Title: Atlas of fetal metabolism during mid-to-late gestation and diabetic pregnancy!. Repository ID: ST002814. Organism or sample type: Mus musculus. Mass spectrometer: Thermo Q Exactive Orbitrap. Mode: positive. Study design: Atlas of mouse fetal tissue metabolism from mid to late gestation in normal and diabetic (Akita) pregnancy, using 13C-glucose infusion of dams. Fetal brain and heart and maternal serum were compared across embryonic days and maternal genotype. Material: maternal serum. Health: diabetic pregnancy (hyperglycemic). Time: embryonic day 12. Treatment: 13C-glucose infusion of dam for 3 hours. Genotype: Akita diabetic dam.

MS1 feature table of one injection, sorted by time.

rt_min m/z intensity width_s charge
16.68 864.7804 1.4e5 13 -
16.68 475.8724 1.4e5 19 -
16.68 190.9532 1.4e5 22 -
16.68 622.3556 1.4e5 19 2
16.68 497.8539 1.4e5 13 -
16.68 759.3192 1.4e5 13 2
16.68 539.8448 1.3e5 16 -
16.68 591.3552 1.3e5 13 2
16.68 581.8360 1.3e5 13 -
16.68 979.7632 1.3e5 16 -
16.68 413.8718 1.2e5 13 -
16.68 707.8081 1.2e5 13 -
16.68 602.3462 1.2e5 13 -
16.68 717.3283 1.2e5 13 -
16.68 665.8179 1.2e5 13 -
16.68 843.3026 1.1e5 16 2
16.68 804.7551 1.1e5 19 -
16.68 77.2045 1.1e5 19 -
16.68 398.8834 1.1e5 19 -
16.68 623.8265 1.1e5 13 -
16.68 455.8632 1.0e5 16 -
16.68 748.3291 9.8e4 13 -
16.68 686.3284 9.8e4 13 2
16.68 644.3371 9.4e4 22 -
16.68 444.8718 9.3e4 16 -
16.68 927.2829 9.3e4 9 -
16.68 466.8541 9.1e4 13 -
16.68 728.3194 9.1e4 16 2
16.68 844.7718 9.0e4 19 -
16.68 580.3645 8.8e4 16 2
16.68 72.7580 7.8e4 13 -
16.68 832.3108 7.7e4 13 -
16.68 749.7996 7.6e4 13 -
16.68 86.5357 7.5e4 15 -
16.68 957.7828 7.2e4 16 -
16.68 790.3199 6.9e4 19 -
16.68 251.9434 6.6e4 15 -
16.68 206.9425 6.5e4 32 -
16.68 212.0320 6.5e4 22 -
16.68 634.8185 6.0e4 15 -
16.68 568.8721 5.6e4 13 -
16.68 718.8006 5.4e4 16 -
16.68 98.3093 5.3e4 16 -
16.68 82.0892 5.0e4 13 -
16.68 463.8968 4.9e4 13 -
16.68 84.9633 4.7e4 13 -
16.68 171.0986 4.7e4 22 -
16.68 75.2004 4.5e4 13 -
16.68 823.2921 4.1e4 20 -
16.73 169.0049 3.5e5 19 -
16.73 517.8632 2.9e5 15 -
16.73 128.9605 2.5e5 15 -
16.73 168.9514 2.5e5 22 -
16.73 612.8360 2.3e5 15 -
16.73 168.9716 2.1e5 12 -
16.73 235.0141 1.7e5 19 -
16.73 317.9150 1.6e5 15 -
16.73 128.9125 1.4e5 19 -
16.73 675.3374 1.3e5 19 2
16.73 706.3373 1.3e5 15 2
16.73 168.9550 1.3e5 22 -
16.73 658.7708 1.2e5 19 -
16.73 104.0083 9.9e4 22 -
16.73 801.3103 9.9e4 15 -
16.73 297.0555 9.9e4 19 -
16.73 234.9598 9.2e4 15 -
16.73 525.8972 8.9e4 15 -
16.73 812.3006 8.7e4 19 -
16.73 296.9310 8.6e4 19 -
16.73 275.0318 8.3e4 22 -
16.73 209.9718 8.2e4 22 -
16.73 127.9692 8.1e4 22 -
16.73 319.0522 7.7e4 16 -
16.73 379.9150 7.6e4 15 -
16.73 549.3645 7.6e4 13 -
16.73 168.9572 7.5e4 25 -
16.73 833.7836 7.0e4 13 -
16.73 896.2824 5.9e4 16 -
16.73 866.7548 4.6e4 29 -
16.73 124.0966 4.3e4 127 -
16.73 74.2286 3.8e4 19 -
16.73 82.0266 3.8e4 22 -
16.73 169.9791 3.4e4 19 -
16.73 739.3082 3.0e4 23 -
16.73 228.9503 2.8e4 63 -
16.78 128.9388 3.4e5 29 -
16.78 128.9627 1.7e5 22 -
16.78 682.8229 1.6e5 12 -
16.78 671.8313 1.5e5 12 -
16.78 128.9435 1.5e5 29 -
16.78 168.9240 1.4e5 22 -
16.78 724.8138 1.3e5 12 -
16.78 735.8047 8.8e4 12 -
16.78 484.8935 8.0e4 50 -
16.78 168.9605 7.7e4 19 -
16.78 234.8817 6.9e4 22 -
16.78 819.7865 5.7e4 12 -
16.78 145.9796 5.5e4 25 -
16.78 274.9833 4.6e4 25 -
16.78 106.9731 3.9e4 32 -
16.78 378.8776 2.8e4 36 -
16.83 648.8191 4.0e5 13 -
16.83 396.8468 3.7e5 13 -
16.83 502.8368 3.6e5 13 -
16.83 732.8006 3.4e5 13 -
16.83 626.8368 3.3e5 13 -
16.83 440.8367 2.8e5 13 -
16.83 710.8186 2.6e5 13 -
16.83 586.8185 2.6e5 13 -
16.83 462.8183 2.4e5 13 -
16.83 816.7824 2.3e5 13 -
16.83 670.8005 2.1e5 13 -
16.83 524.8186 1.9e5 13 -
16.83 692.7822 1.3e5 13 -
16.83 794.8009 1.2e5 13 -
16.83 587.8502 9.2e4 12 -
16.83 714.7649 8.9e4 13 -
16.83 250.9322 4.6e4 32 -
16.89 458.8728 4.0e5 16 -
16.89 252.8888 2.8e5 13 -
16.89 144.9455 2.0e5 16 -
16.89 224.9116 1.6e5 13 -
16.89 314.8883 1.3e5 13 -
16.89 292.8809 1.1e5 13 -
16.89 230.9072 8.8e4 13 -
16.89 358.8518 3.4e4 19 -
16.94 390.8646 3.5e5 13 -
16.94 268.8626 3.4e5 13 -
16.94 474.8469 2.4e5 13 -
16.94 284.8750 1.7e5 13 -
16.94 388.8019 1.5e5 10 -
16.94 330.8622 1.5e5 13 -
16.94 78.9375 3.9e4 13 -
17.00 428.8204 4.0e5 13 -
17.00 284.8364 3.6e5 17 -
17.00 590.7764 3.6e5 10 -
17.00 406.8387 3.0e5 13 -
17.00 80.9541 2.3e5 17 -
17.00 490.8205 1.8e5 13 -
17.00 346.8362 1.8e5 17 -
17.00 628.7322 1.7e5 10 -
17.00 160.9243 1.6e5 10 -
17.00 528.7765 1.6e5 10 -
17.00 160.8938 1.2e5 13 -
17.00 222.9009 1.1e5 13 -
17.00 246.8809 1.1e5 13 -
17.00 404.7759 9.9e4 10 -
17.00 308.8805 8.4e4 13 -
17.00 508.7925 7.2e4 13 -
17.00 124.9434 5.8e4 17 -
17.00 300.8490 4.8e4 10 -
17.00 94.9186 3.7e4 17 -
17.00 160.9097 3.6e4 20 -
17.05 422.8125 3.7e5 17 -
17.05 606.7503 3.5e5 13 -
17.05 382.7942 3.4e5 13 -
17.05 338.8046 2.5e5 13 -
17.05 506.7946 2.1e5 13 -
17.05 644.7063 1.6e5 10 -
17.05 608.7484 1.4e5 10 -
17.05 544.7505 1.3e5 10 -
17.05 446.7922 1.1e5 13 -
17.05 424.8102 1.1e5 17 -
17.05 384.7921 9.3e4 13 -
17.05 164.8971 8.7e4 13 -
17.05 744.6620 8.3e4 13 -
17.05 706.7059 8.0e4 13 -
17.05 646.7043 7.7e4 10 -
17.05 340.8025 7.4e4 13 -
17.05 482.7503 6.6e4 10 -
17.05 806.6618 5.7e4 10 -
17.05 546.7482 4.9e4 10 -
17.05 746.6598 4.2e4 13 -
17.05 176.8891 3.9e4 13 -
17.05 302.8084 3.7e4 13 -
17.05 220.8632 3.6e4 17 -
17.05 582.7065 3.6e4 10 -
17.05 351.0977 1.5e4 20 -
17.11 622.7243 3.9e5 13 1
17.11 234.8390 3.5e5 17 -
17.11 180.8708 3.1e5 17 -
17.11 316.7840 3.0e5 17 -
17.11 522.7685 3.0e5 17 -
17.11 398.7681 2.6e5 13 -
17.11 79.9901 2.4e5 24 -
17.11 660.6799 1.8e5 17 -
17.11 354.7783 1.8e5 13 -
17.11 462.7661 1.6e5 13 -
17.11 560.7242 1.5e5 13 -
17.11 240.8728 1.2e5 17 -
17.11 524.7666 1.1e5 13 -
17.11 400.7661 1.0e5 13 -
17.11 722.6797 1.0e5 17 -
17.11 94.9195 9.6e4 10 -
17.11 94.9542 9.1e4 20 -
17.11 662.6783 9.0e4 17 -
17.11 760.6354 8.2e4 14 -
17.11 356.7763 6.6e4 13 -
17.11 822.6358 6.1e4 14 -
17.11 160.9214 6.0e4 24 -
17.11 762.6341 5.4e4 14 -
17.11 380.7819 5.1e4 14 -
17.11 562.7223 5.0e4 13 -
17.11 98.9260 5.0e4 17 -
17.11 844.6167 4.9e4 13 -
17.11 342.8260 4.3e4 14 -
17.11 824.6349 4.2e4 14 -
17.11 598.6791 4.2e4 10 -
17.11 178.8467 3.9e4 14 -
17.11 436.7235 3.8e4 13 -
17.11 862.5906 3.8e4 17 -
17.11 178.8647 3.7e4 10 -
17.11 160.9284 3.3e4 17 -
17.11 178.9363 3.1e4 14 -
17.11 442.7826 2.9e4 14 -
17.11 800.5881 2.8e4 14 -
17.11 682.6603 2.7e4 13 -
17.11 798.5911 2.6e4 21 -
17.11 81.9882 2.6e4 17 -
17.11 782.6169 2.6e4 14 -
17.11 692.6785 2.3e4 17 -
17.11 698.6346 2.3e4 14 -
17.11 664.6771 2.3e4 14 -
17.11 421.1715 1.8e4 24 -
17.11 124.0867 1.8e4 206 -
17.11 260.8982 1.6e4 17 -
17.11 610.7019 1.4e4 17 -
17.16 476.7423 4.1e5 17 1
17.16 538.7424 3.1e5 17 -
17.16 638.6981 3.1e5 17 1
17.16 414.7421 1.7e5 17 -
17.16 176.9003 1.5e5 17 -
17.16 176.8134 1.4e5 14 -
17.16 540.7404 1.4e5 17 -
17.16 370.7523 1.2e5 14 -
17.16 676.6539 1.2e5 17 1
17.16 576.6979 1.0e5 14 -
17.16 288.0055 1.0e5 27 -
17.16 738.6535 9.7e4 17 -
17.16 243.9796 9.0e4 24 -
17.16 416.7400 7.7e4 14 -
17.16 740.6523 6.7e4 14 -
17.16 280.8265 6.5e4 17 -
17.16 277.0937 5.7e4 38 -
17.16 578.6961 5.7e4 14 -
17.16 642.6964 5.0e4 14 -
17.16 860.5917 4.9e4 14 -
17.16 172.9189 4.7e4 24 -
17.16 318.7821 4.6e4 14 -
17.16 372.7502 4.4e4 14 -
17.16 178.8985 3.6e4 17 -
17.16 254.8641 3.6e4 20 -
17.16 236.8371 3.4e4 14 -
17.16 840.6086 3.3e4 14 -
17.16 178.8102 3.2e4 14 -
17.16 876.5669 3.1e4 14 -
17.16 198.8979 3.0e4 17 -
17.16 878.5636 2.8e4 14 -
17.16 742.6548 2.6e4 14 -
17.16 514.6981 2.5e4 17 -
17.16 922.5907 2.1e4 14 -
17.16 842.6102 1.8e4 14 -
17.16 174.8953 1.6e4 21 -
17.16 962.5433 1.5e4 14 -
17.16 649.6885 1.4e4 21 -
17.16 618.6884 1.2e4 17 -
17.22 198.9221 5.8e4 27 -
17.22 232.0395 3.0e4 35 -
17.22 143.9263 1.9e4 17 -
17.22 290.0033 1.3e4 21 -
17.22 212.8510 1.2e4 28 -
17.28 89.0688 1.5e4 21 -
17.34 279.0920 5.9e3 61 -
17.40 290.2676 7.3e3 104 -
17.40 238.1789 5.7e3 262 -
17.45 666.6877 6.7e3 14 -
17.51 240.8854 1.8e4 21 -
17.51 212.1304 1.7e4 50 -
17.51 628.7320 1.7e4 14 -
17.51 320.8355 1.5e4 21 -
17.51 466.7761 9.6e3 14 -
17.51 566.7320 8.7e3 14 -
17.51 277.1979 7.9e3 290 -
17.51 282.8799 6.3e3 14 -
17.51 630.7306 6.1e3 14 -
17.51 332.8406 5.7e3 14 -
17.51 118.0724 5.1e3 193 -
17.51 112.0757 5.0e3 211 -
17.57 428.8204 2.2e4 22 -
17.57 224.9117 2.1e4 22 -
17.57 574.8026 1.5e4 21 -
17.57 388.8021 1.2e4 18 -
17.57 612.7580 1.2e4 14 -
17.57 490.8209 9.0e3 14 -
17.57 516.8416 8.9e3 15 -
17.57 512.8028 7.1e3 15 -
17.57 450.8025 6.8e3 14 -
17.57 139.0751 4.4e3 25 -
17.63 266.8646 8.7e4 25 -
17.63 328.8645 3.9e4 25 -
17.63 156.9450 3.0e4 40 -
17.63 306.8570 2.6e4 25 -
17.63 350.8465 2.5e4 29 -
17.63 196.8773 1.7e4 29 -
17.63 412.8467 1.5e4 25 -
17.63 208.9381 1.3e4 22 -
17.63 268.8626 1.2e4 25 -
17.63 372.8282 1.1e4 25 -
17.63 112.9798 1.0e4 22 -
17.63 200.9350 9.8e3 29 -
17.63 390.8644 8.8e3 18 -
17.63 304.8616 8.5e3 15 -
17.63 316.8674 8.5e3 18 -
17.63 596.7844 7.0e3 15 -
17.63 152.9719 7.0e3 18 -
17.63 212.9401 6.4e3 68 -
17.63 144.9079 5.9e3 33 -
17.63 398.8140 5.8e3 15 -
17.69 222.9167 2.1e4 40 -
17.69 290.9089 1.4e4 40 -
17.69 234.9220 1.2e4 51 -
17.69 500.8677 1.2e4 33 -
17.69 394.8446 1.1e4 43 -
17.69 558.8287 1.1e4 21 -
17.69 211.9564 1.0e4 79 -
17.69 266.9061 1.0e4 43 -
17.69 374.8907 8.9e3 32 -
17.69 196.9373 8.8e3 33 -
17.69 244.9242 8.0e3 36 -
17.69 235.9560 8.0e3 144 -
17.69 258.8515 7.1e3 14 -
17.69 322.9014 6.7e3 61 -
17.69 268.9013 6.4e3 40 -
17.69 434.8288 5.5e3 18 -
17.69 182.9485 5.0e3 43 -
17.69 118.0505 4.7e3 58 -
17.69 322.8754 4.2e3 22 -
17.76 184.9195 1.9e5 43 -
17.76 250.8907 6.6e4 36 -
17.76 312.8907 3.6e4 36 -
17.76 290.8830 2.1e4 36 -
17.76 334.8726 2.0e4 39 -
17.76 272.0318 1.9e4 61 -
17.76 186.9176 1.4e4 40 -
17.76 228.9091 1.4e4 43 -
17.76 396.8727 1.3e4 32 -
17.76 300.8937 8.6e3 43 -
17.76 290.9167 8.3e3 207 -
17.76 278.9112 8.3e3 50 -
17.76 242.8773 7.9e3 54 -
17.76 356.8546 7.7e3 32 -
17.76 454.8119 7.3e3 72 -
17.76 542.8546 7.0e3 40 -
17.76 356.0137 7.0e3 40 -
17.76 312.0242 6.6e3 47 -
17.76 344.8822 6.5e3 18 -
17.76 145.9304 6.3e3 39 -
17.76 148.0963 6.1e3 318 -
17.76 382.8404 5.5e3 29 -
17.76 476.7929 5.3e3 18 -
17.76 252.8890 4.8e3 22 -
17.76 377.9955 4.8e3 22 -
17.76 456.8095 4.5e3 15 -
17.76 146.1648 4.0e3 22 -
17.76 278.2104 3.6e3 33 -
17.81 180.9034 2.5e4 61 -
17.81 142.0261 2.1e4 93 -
17.81 158.9216 1.7e4 83 -
17.81 218.0417 1.3e4 75 -
17.81 274.9093 1.3e4 72 -
17.81 228.1951 1.0e4 168 -
17.81 228.0059 7.0e3 76 -
17.81 219.0260 5.9e3 54 -
17.87 356.8880 1.4e4 136 -
17.87 318.8990 1.2e4 76 -
17.87 484.8933 9.1e3 80 -
17.87 220.8956 8.3e3 75 -
17.87 418.8547 5.0e3 26 -
17.87 460.8184 4.9e3 61 -
17.87 340.8811 4.4e3 25 -
17.87 119.0854 3.8e3 47 -
17.87 205.1178 3.8e3 39 -
17.87 282.8875 3.7e3 18 -
17.87 196.1173 3.5e3 26 -
17.93 296.9168 2.1e4 83 -
17.93 289.9328 1.5e4 297 -
17.93 312.8988 1.4e4 90 -
17.93 358.9169 7.3e3 76 -
17.93 226.9034 7.0e3 94 -
17.93 202.8853 6.7e3 51 -
17.93 544.8014 6.4e3 144 -
17.93 210.0713 4.6e3 50 -
17.93 331.0008 3.5e3 47 -
17.99 168.9455 1.4e5 119 -
17.99 234.9169 3.9e4 94 -
17.99 266.9136 5.0e3 154 -
17.99 384.8782 4.7e3 36 -
17.99 187.1320 4.2e3 29 -
17.99 236.1116 3.9e3 80 -
17.99 177.1481 3.7e3 25 -
